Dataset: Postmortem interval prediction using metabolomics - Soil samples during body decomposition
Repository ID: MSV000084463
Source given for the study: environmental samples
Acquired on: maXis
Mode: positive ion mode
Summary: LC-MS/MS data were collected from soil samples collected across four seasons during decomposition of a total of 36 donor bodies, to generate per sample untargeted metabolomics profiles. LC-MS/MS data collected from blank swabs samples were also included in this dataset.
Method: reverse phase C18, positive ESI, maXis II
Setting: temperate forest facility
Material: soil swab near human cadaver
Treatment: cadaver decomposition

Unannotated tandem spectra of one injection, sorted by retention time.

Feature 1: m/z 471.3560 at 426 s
ProductMz:
95.074 123.100 125.055 171.057 177.045 185.008 189.100 207.116 229.197 233.181 241.060 257.181 261.093 279.231 281.262 287.170 293.280 311.213 347.280 375.255 390.210 410.307 425.322 429.382 433.381 453.341 455.343 469.332
height:
25 29 35 34 28 29 26 25 45 26 26 32 36 28 30 31 51 33 26 31 27 36 41 31 31 100 32 71

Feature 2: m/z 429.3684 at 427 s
ProductMz:
111.119 113.907 125.094 127.077 155.086 155.145 179.068 197.077 199.144 225.076 227.124 241.110 243.091 247.244 253.202 281.132 287.246 295.231 299.150 353.251 355.194 367.300 367.341 393.330 394.347 411.365 427.311 427.340
height:
10 16 10 12 11 12 13 9 14 32 11 11 18 10 12 24 10 11 29 10 12 10 11 27 10 27 64 100

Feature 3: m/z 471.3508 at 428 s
ProductMz:
95.082 97.066 109.103 113.059 128.020 171.096 179.103 189.118 197.077 216.136 219.023 219.107 219.175 263.227 299.249 321.245 333.286 409.284 410.284 424.306 429.367 435.346 437.371 453.336 454.339 468.334 469.277 471.356
height:
9 11 8 7 10 7 7 10 9 7 8 13 10 7 9 7 9 7 7 8 10 7 7 15 16 14 10 100

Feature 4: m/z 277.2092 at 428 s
ProductMz:
188.129 199.121 241.136 243.148 262.254 277.208
height:
17 12 6 16 14 100

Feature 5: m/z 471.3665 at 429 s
ProductMz:
85.059 110.069 125.094 144.054 147.096 164.989 169.081 189.099 190.113 231.078 233.148 245.212 246.045 249.192 263.108 286.133 434.244 435.322 437.242 438.300 453.306 453.354 453.423 454.350 455.340 469.312 469.361 471.363
height:
5 7 11 7 5 7 7 13 13 6 6 6 5 6 8 8 6 7 6 6 8 6 6 8 12 8 10 100

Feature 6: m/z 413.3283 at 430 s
ProductMz:
85.101 89.057 121.053 123.117 132.091 157.097 157.121 160.123 161.094 161.128 176.159 185.085 215.101 224.182 252.202 253.198 259.868 260.109 263.249 287.990 331.294 354.330 391.251 393.327 395.364 396.315 411.355 413.323
height:
4 4 4 3 4 3 4 3 5 3 3 5 3 3 4 3 3 3 3 3 3 2 3 3 4 6 18 100

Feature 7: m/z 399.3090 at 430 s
ProductMz:
125.004 127.039 171.094 173.111 187.108 189.115 191.175 211.154 233.220 246.224 254.252 257.175 270.181 282.253 301.095 313.102 324.253 357.069 359.263 361.282 371.288 379.327 380.313 382.191 382.352 397.265 397.328 399.310
height:
11 10 12 9 7 9 8 7 9 7 14 9 7 6 6 14 11 8 8 6 8 6 11 9 20 17 9 100

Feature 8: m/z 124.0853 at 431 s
ProductMz:
114.338 124.089
height:
6 100

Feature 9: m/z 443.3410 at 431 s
ProductMz:
96.094 97.101 171.125 173.139 184.113 187.145 193.129 202.077 207.178 212.154 218.204 233.087 233.150 245.208 257.152 265.214 271.713 290.295 311.204 317.214 332.147 333.276 425.306 425.345 426.357 427.349 441.322 443.338
height:
7 6 8 9 6 8 12 6 9 7 8 17 7 6 7 9 7 7 6 7 8 8 16 26 6 10 25 100

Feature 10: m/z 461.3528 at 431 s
ProductMz:
81.071 109.098 127.104 149.135 155.060 203.189 210.154 213.166 225.163 227.165 257.158 275.274 277.192 287.205 289.280 291.271 299.280 333.163 379.342 381.324 397.333 398.341 425.352 426.318 426.351 443.344 444.359 459.336
height:
33 41 43 33 51 34 40 35 39 34 51 52 46 36 36 33 36 48 53 35 53 37 100 33 42 94 42 78

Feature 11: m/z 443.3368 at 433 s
ProductMz:
124.119 133.090 139.097 175.124 187.152 199.149 207.195 208.177 233.071 245.180 257.184 258.956 259.032 265.169 271.162 299.241 327.293 389.177 408.363 409.360 423.388 425.321 425.367 426.358 427.342 441.313 441.376 443.334
height:
6 6 7 8 9 7 10 6 9 7 7 6 7 9 7 8 7 5 6 6 5 6 5 10 5 27 5 100

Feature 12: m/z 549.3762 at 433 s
ProductMz:
159.126 163.073 171.047 180.082 199.093 215.026 215.089 233.076 243.112 287.187 302.185 323.957 337.101 338.065 338.101 390.286 395.249 421.190 421.257 453.312 467.220 490.103 511.333 546.277 546.428 547.323 547.353 549.368
height:
4 3 3 4 3 3 4 3 3 3 4 4 23 4 16 3 3 3 3 3 3 5 4 2 3 7 14 100

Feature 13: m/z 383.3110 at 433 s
ProductMz:
109.094 153.084 175.143 185.028 211.115 222.124 268.178 299.248 313.210 365.293 381.130 381.208 381.336 383.306
height:
15 9 21 15 10 12 22 10 10 13 15 9 14 100

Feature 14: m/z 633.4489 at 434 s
ProductMz:
149.022 150.128 166.101 212.092 216.152 219.129 264.180 278.226 283.196 289.235 295.228 333.184 337.080 337.100 342.195 345.196 427.294 428.363 437.349 440.729 465.311 561.379 601.456 613.501 615.456 631.272 631.403 633.454
height:
2 2 2 2 2 2 2 2 2 2 2 2 4 5 2 3 2 2 2 2 2 2 2 2 2 4 15 100

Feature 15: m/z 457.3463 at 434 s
ProductMz:
109.100 149.132 151.107 151.138 153.086 205.151 213.167 226.070 235.205 245.176 253.072 271.141 281.092 313.276 336.284 383.204 407.324 420.355 421.336 423.315 437.309 437.378 439.340 440.334 441.292 455.216 455.351 457.348
height:
6 5 4 5 6 6 6 5 6 5 5 7 5 5 5 5 6 6 7 6 8 7 10 9 6 6 100 82

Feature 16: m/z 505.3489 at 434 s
ProductMz:
101.063 159.089 163.067 177.107 179.176 201.117 201.136 207.107 213.088 220.148 251.215 269.127 295.100 319.224 321.129 347.244 377.185 400.302 417.293 460.380 472.217 475.289 486.376 489.373 502.374 502.408 503.324 505.348
height:
5 5 3 4 4 5 5 3 3 3 5 5 3 3 4 3 7 5 3 3 3 4 4 3 8 4 14 100

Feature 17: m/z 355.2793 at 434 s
ProductMz:
114.075 122.102 125.137 135.080 213.130 241.140 244.226 247.242 249.066 274.231 295.197 331.310 332.308 335.289 337.264 340.277 355.274
height:
9 6 9 5 8 9 11 9 12 7 14 6 8 7 6 11 100

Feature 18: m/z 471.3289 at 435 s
ProductMz:
109.061 113.022 141.097 161.120 175.011 191.178 211.136 221.159 233.075 259.075 285.224 285.247 315.149 327.288 341.289 371.203 409.347 411.320 412.334 413.327 433.270 451.322 451.368 453.338 455.341 469.265 469.340 471.332
height:
15 15 12 16 11 68 10 17 12 13 14 17 19 12 12 34 15 36 15 15 12 20 11 20 21 14 26 100

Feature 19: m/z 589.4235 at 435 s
ProductMz:
95.089 133.087 185.080 205.124 225.103 247.165 261.105 287.205 291.184 335.300 337.105 337.207 393.307 411.280 411.361 412.316 412.350 413.379 429.351 433.257 571.407 571.444 572.452 573.416 587.297 587.383 587.433 589.420
height:
2 2 2 2 2 2 3 2 2 2 2 3 2 4 17 2 11 2 3 2 3 3 2 3 4 3 3 100

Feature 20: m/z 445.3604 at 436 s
ProductMz:
97.030 135.111 145.097 161.092 170.106 173.119 181.114 181.154 197.117 221.232 233.081 233.220 250.187 269.195 273.247 277.054 277.190 309.228 345.170 352.216 382.352 409.358 417.343 425.349 427.343 427.372 430.313 443.335
height:
9 8 10 16 10 10 8 9 8 12 17 10 11 10 8 12 9 8 8 9 8 17 21 16 15 17 8 100

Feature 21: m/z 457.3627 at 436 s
ProductMz:
135.116 159.114 160.118 189.118 195.174 202.150 215.136 221.197 247.261 257.192 271.148 283.209 285.254 298.236 299.185 299.247 333.195 413.369 414.351 421.348 422.341 423.334 437.344 439.355 440.320 440.355 453.221 455.348
height:
7 5 6 6 5 7 6 5 5 7 7 9 5 5 5 5 5 12 8 22 9 5 11 43 7 29 5 100

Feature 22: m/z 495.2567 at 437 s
ProductMz:
87.026 111.045 173.115 177.155 215.138 221.139 275.168 275.219 283.170 285.278 294.224 311.227 365.170 365.215 385.147 429.349 435.366 437.316 439.181 441.178 441.217 458.325 475.348 479.327 479.379 492.323 493.334 495.253
height:
8 6 6 6 6 7 6 8 8 10 8 6 9 6 14 8 10 7 20 6 30 6 6 7 9 9 19 100

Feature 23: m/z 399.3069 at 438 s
ProductMz:
151.143 167.106 175.156 192.008 195.102 211.205 221.116 249.221 255.180 255.233 257.232 258.198 260.224 260.878 263.175 269.123 279.185 299.270 327.156 353.300 354.337 361.168 365.316 379.305 380.293 397.275 397.317 399.311
height:
8 10 4 4 5 9 5 4 4 7 5 4 4 5 4 5 5 6 4 4 4 5 5 7 4 16 10 100

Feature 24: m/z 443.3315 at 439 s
ProductMz:
81.068 93.068 142.087 189.156 190.090 207.199 215.135 219.135 219.175 245.218 261.142 261.193 267.125 275.173 283.192 287.198 292.099 309.269 381.314 391.185 409.335 425.340 426.328 427.324 440.283 441.311 441.353 443.335
height:
6 8 7 6 8 9 6 8 9 8 6 13 9 6 8 15 6 6 6 8 9 24 9 12 9 22 10 100

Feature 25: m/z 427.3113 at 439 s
ProductMz:
111.110 117.065 143.096 147.094 158.016 161.132 181.130 197.133 227.187 229.192 231.168 247.226 253.210 257.192 269.190 294.240 301.154 316.261 337.184 338.290 381.330 391.333 397.276 401.332 407.114 411.325 411.365 425.357
height:
64 84 75 51 61 68 96 100 97 63 61 64 66 66 70 71 63 61 54 67 68 66 67 55 84 97 89 62

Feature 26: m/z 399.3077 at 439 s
ProductMz:
95.086 111.121 121.088 127.114 139.119 143.082 179.067 191.161 195.068 255.222 263.160 288.276 291.192 311.289 320.215 327.133 338.132 341.273 353.346 355.331 380.308 381.314 383.257 397.232 397.272 397.294 397.335 399.308
height:
11 7 9 13 9 17 11 4 11 7 6 6 9 7 7 11 8 10 8 9 20 7 8 8 22 23 25 100

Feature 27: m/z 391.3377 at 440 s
ProductMz:
89.060 149.066 179.116 195.095 195.122 196.125 198.231 205.127 233.068 241.245 279.166 314.735 374.238 377.273 389.263
height:
65 52 71 86 100 58 67 54 54 70 86 36 45 77 88

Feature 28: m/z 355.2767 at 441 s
ProductMz:
79.048 93.066 95.034 118.091 144.100 145.010 183.088 234.898 247.211 272.137 283.265 300.272 309.178 313.273 314.288 325.932 331.301 335.232 335.285 337.284 353.207 353.268 353.295 355.279
height:
4 17 10 11 16 19 16 5 14 11 11 8 10 13 15 22 46 12 16 15 12 8 7 100

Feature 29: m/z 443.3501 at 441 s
ProductMz:
108.093 127.064 129.052 142.156 161.100 177.031 179.077 189.130 189.165 205.120 225.176 233.080 238.115 239.182 257.189 273.183 287.219 297.261 298.239 313.288 343.252 355.278 363.272 408.292 425.222 427.327 441.178 441.313
height:
9 9 9 10 12 11 9 12 14 10 14 11 13 11 10 11 11 11 10 9 14 12 17 10 12 11 10 100

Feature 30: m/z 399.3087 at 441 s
ProductMz:
97.104 135.116 137.130 143.056 167.063 192.187 240.128 242.187 260.207 281.200 309.248 309.275 337.094 337.234 352.062 361.241 364.326 365.323 379.295 380.270 380.761 381.279 383.342 397.224 397.323 399.303
height:
11 9 8 12 11 8 7 7 2 4 6 7 6 7 10 8 6 9 8 7 3 10 9 10 13 100

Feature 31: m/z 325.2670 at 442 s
ProductMz:
127.116 167.143 181.039 181.142 186.084 188.106 201.136 211.171 242.216 280.273 281.208 289.283 297.251 307.218 307.267 309.115 325.266
height:
4 3 3 4 4 3 4 4 3 1 3 4 3 4 3 3 100

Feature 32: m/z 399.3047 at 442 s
ProductMz:
97.047 109.102 153.064 167.137 181.127 197.182 213.003 219.144 222.188 241.177 244.073 245.189 253.196 272.224 311.299 323.234 337.096 339.303 341.285 361.255 361.302 379.313 380.334 383.290 397.200 397.292 397.362 399.308
height:
7 7 8 6 12 5 9 7 8 7 6 7 6 6 8 6 6 7 7 9 6 14 8 6 6 31 7 100

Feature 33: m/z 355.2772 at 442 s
ProductMz:
111.057 132.091 147.102 156.133 187.176 207.146 229.177 234.214 235.215 239.198 284.265 301.184 301.294 309.273 313.287 314.266 325.301 331.317 332.311 336.332 337.315 338.210 338.286 338.307 339.238 349.318 353.279 355.273
height:
9 19 13 12 13 10 12 13 16 11 10 14 12 13 20 12 16 17 13 16 22 14 11 9 12 18 12 100

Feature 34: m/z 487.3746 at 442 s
ProductMz:
95.061 95.092 108.983 109.100 125.121 191.179 213.099 233.079 244.154 245.186 263.203 267.218 287.126 307.308 313.308 349.266 383.338 389.085 414.189 453.346 461.345 468.183 469.339 471.326 485.238 485.308 485.344 485.393
height:
27 21 23 22 21 52 25 27 28 27 29 28 24 21 22 25 29 22 22 25 30 44 31 56 22 37 100 24

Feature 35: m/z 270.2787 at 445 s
ProductMz:
81.070 83.089 101.059 102.095 107.087 144.139 149.138 185.157 230.215 233.229 240.138 251.236 268.230 270.277
height:
4 8 8 7 8 5 6 6 9 6 8 7 5 100

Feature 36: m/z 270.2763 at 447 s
ProductMz:
83.058 95.082 97.104 135.116 143.109 159.111 167.130 171.137 177.149 181.144 199.164 251.230 252.232
height:
37 31 100 61 60 95 63 52 24 61 54 77 73

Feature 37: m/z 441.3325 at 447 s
ProductMz:
95.077 96.085 119.044 145.101 163.140 167.099 169.075 175.105 175.131 187.150 195.127 205.193 229.118 275.159 283.178 296.251 297.215 304.281 310.239 325.140 347.277 367.285 400.376 403.284 421.343 424.312 439.346 441.336
height:
34 50 37 39 39 62 39 50 45 37 39 36 44 43 41 43 37 37 54 39 40 46 39 36 39 61 53 100

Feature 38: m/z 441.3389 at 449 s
ProductMz:
105.054 109.101 110.104 153.121 163.138 169.109 177.130 177.147 193.161 201.165 205.117 205.196 207.173 213.165 215.186 217.195 219.181 229.170 251.107 259.205 285.182 293.213 314.260 327.247 421.329 423.364 425.340 439.353
height:
45 47 42 32 60 39 50 41 47 39 32 41 39 33 37 49 46 41 31 39 34 33 32 40 52 100 41 69

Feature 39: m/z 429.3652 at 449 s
ProductMz:
109.106 153.052 159.111 163.150 199.142 225.069 243.192 251.172 254.200 269.180 269.218 285.229 295.244 313.290 343.298 347.246 367.332 381.326 381.375 393.322 409.301 411.296 411.357 412.277 412.355 413.310 427.318 427.361
height:
24 22 20 19 33 22 22 29 22 26 26 24 22 18 34 23 19 34 28 19 18 53 81 21 23 20 100 54

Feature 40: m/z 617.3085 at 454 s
ProductMz:
149.076 167.064 177.118 179.066 259.040 269.138 274.999 275.027 277.172 313.201 315.090 316.089 317.176 331.089 337.053 337.096 337.120 365.121 389.173 390.170 405.168 410.282 487.156 543.254 581.444 614.427 615.402 617.308
height:
3 6 3 7 10 8 4 6 3 3 13 3 4 6 3 4 3 3 3 4 4 3 3 3 4 4 9 100

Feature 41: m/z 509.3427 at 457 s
ProductMz:
81.073 97.099 103.078 167.066 187.161 191.172 197.080 197.191 211.139 239.234 241.942 243.116 249.215 257.249 315.240 324.172 349.229 357.217 451.353 466.315 467.359 471.344 484.343 506.355 507.251 507.321 507.358 509.345
height:
2 2 2 2 3 2 4 2 2 4 3 2 3 3 2 2 2 2 2 2 3 3 3 4 4 13 15 100

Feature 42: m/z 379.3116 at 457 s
ProductMz:
97.089 141.096 157.115 174.998 195.120 241.068 251.124 268.130 339.315 359.246 359.272 361.210 361.258 361.303 363.101 377.218 377.251 377.316
height:
40 32 45 22 50 53 33 24 69 36 35 37 51 100 20 42 43 68

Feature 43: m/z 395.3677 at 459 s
ProductMz:
109.086 111.116 119.083 131.094 153.160 171.110 173.135 174.120 199.000 200.142 209.146 213.094 239.237 242.194 255.213 275.272 301.254 303.233 313.292 315.229 336.174 337.088 338.119 377.309 393.205 393.256 393.302 395.373
height:
10 11 11 12 17 21 11 11 13 9 10 10 10 10 16 15 10 10 14 11 9 21 11 13 10 12 10 100

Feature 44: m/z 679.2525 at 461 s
ProductMz:
125.057 165.043 227.155 243.085 263.188 281.131 324.298 337.035 337.108 338.110 363.933 364.997 365.136 366.132 367.147 370.208 377.311 381.294 399.304 423.199 424.170 503.409 534.327 676.485 677.335 677.401 677.430 677.488
height:
3 4 3 4 3 5 3 3 49 15 4 3 100 25 3 4 4 3 6 3 3 4 3 4 5 11 10 5

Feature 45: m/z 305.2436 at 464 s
ProductMz:
161.050 165.091 194.115 305.239
height:
13 21 12 100

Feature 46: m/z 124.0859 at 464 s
ProductMz:
124.037 124.086
height:
10 100

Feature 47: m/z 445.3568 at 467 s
ProductMz:
93.072 105.072 159.122 161.095 175.150 177.081 193.112 201.146 207.211 209.118 210.195 255.133 259.015 261.190 269.185 279.202 287.188 303.228 315.090 379.359 389.171 409.347 410.346 427.358 428.361 429.283 443.341 445.362
height:
11 11 11 10 11 13 16 11 12 10 10 12 10 10 18 10 13 11 13 9 20 23 16 31 26 18 100 94

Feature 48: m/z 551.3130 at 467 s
ProductMz:
85.037 95.052 193.132 229.075 235.170 245.059 245.127 247.193 275.290 277.090 279.005 301.236 309.273 315.227 331.178 337.102 338.110 352.136 365.133 449.223 450.168 477.342 532.419 537.378 548.410 549.306 549.374 551.319
height:
4 8 8 5 5 5 5 5 6 6 5 5 5 5 7 6 9 6 5 7 6 6 5 5 5 24 35 100

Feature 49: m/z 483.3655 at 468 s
ProductMz:
93.071 95.052 95.076 125.068 149.062 154.107 156.082 167.113 173.117 175.147 181.099 183.088 191.106 193.111 195.131 207.047 239.227 281.240 297.200 341.231 425.286 425.349 463.201 464.363 481.220 481.293 481.348 483.371
height:
16 21 14 17 19 15 15 13 16 19 14 20 28 17 21 18 19 16 17 18 15 16 14 23 16 46 82 100

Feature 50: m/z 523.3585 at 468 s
ProductMz:
97.103 149.052 219.133 227.128 232.199 269.134 278.215 283.185 286.818 295.220 297.230 334.322 387.169 405.306 457.046 463.324 483.326 484.341 486.397 501.321 509.351 520.402 521.168 521.275 521.313 521.370 521.409 523.353
height:
16 10 17 12 12 13 15 16 11 10 13 12 11 23 15 15 11 11 11 13 12 19 10 24 53 23 10 100

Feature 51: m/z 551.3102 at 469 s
ProductMz:
80.950 101.055 111.111 183.201 193.136 221.086 283.109 288.138 295.181 297.166 298.139 299.202 299.268 337.118 339.112 371.224 371.301 375.180 451.253 493.347 495.240 511.375 548.404 548.519 549.301 549.366 549.473 551.318
height:
4 5 6 4 4 4 4 4 4 5 6 7 3 7 4 4 4 4 8 5 6 4 5 4 11 29 4 100
